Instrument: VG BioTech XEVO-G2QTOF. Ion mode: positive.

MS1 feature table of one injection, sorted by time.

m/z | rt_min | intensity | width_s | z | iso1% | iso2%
153.126 | 9.74 | 1.6e2 | 2 | - | - | -
109.521 | 9.75 | 1.2e2 | 4 | - | - | -
127.041 | 9.75 | 1.4e2 | 6 | - | - | -
94.045 | 9.78 | 1.9e2 | 4 | - | - | -
454.293 | 9.78 | 1.6e2 | 3 | - | - | -
102.032 | 9.78 | 1.2e2 | 3 | - | - | -
255.230 | 9.79 | 3.8e2 | 7 | - | - | -
188.955 | 9.79 | 1.8e2 | 6 | - | - | -
156.988 | 9.79 | 1.7e2 | 3 | - | - | -
147.931 | 9.79 | 1.6e2 | 3 | - | - | -
153.130 | 9.79 | 1.3e2 | 3 | - | - | -
297.239 | 9.79 | 1.2e2 | 6 | - | - | -
188.959 | 9.79 | 2.2e2 | 1 | - | - | -
281.248 | 9.80 | 2.3e2 | 3 | - | - | -
381.081 | 9.80 | 1.7e2 | 5 | - | - | -
176.091 | 9.80 | 1.6e2 | 2 | - | - | -
91.504 | 9.80 | 3.6e2 | 1 | - | - | -
156.990 | 9.80 | 1.9e2 | 4 | - | - | -
141.983 | 9.80 | 1.9e2 | 5 | - | - | -
186.985 | 9.80 | 1.5e2 | 2 | - | - | -
251.135 | 9.80 | 1.1e2 | 1 | - | - | -
279.236 | 9.81 | 1.9e2 | 2 | - | - | -
101.071 | 9.81 | 1.7e2 | 2 | - | - | -
425.376 | 9.81 | 1.4e2 | 2 | - | - | -
143.959 | 9.81 | 1.3e2 | 3 | - | - | -
223.990 | 9.81 | 1.8e2 | 2 | - | - | -
496.339 | 9.82 | 2.8e2 | 4 | - | - | -
128.106 | 9.82 | 1.1e2 | 1 | - | - | -
186.977 | 9.83 | 2.1e2 | 3 | - | - | -
131.535 | 9.83 | 1.7e2 | 5 | - | - | -
195.991 | 9.83 | 1.6e2 | 4 | - | - | -
112.520 | 9.83 | 2.6e2 | 2 | - | - | -
148.061 | 9.84 | 2.0e2 | 3 | - | - | -
286.905 | 9.84 | 1.1e2 | 2 | - | - | -
449.100 | 9.84 | 1.7e2 | 4 | - | - | -
176.090 | 9.85 | 2.3e2 | 1 | - | - | -
151.036 | 9.85 | 1.2e2 | 1 | - | - | -
140.996 | 9.85 | 2.3e2 | 2 | - | - | -
223.983 | 9.85 | 2.3e2 | 2 | - | - | -
94.043 | 9.85 | 1.3e2 | 3 | - | - | -
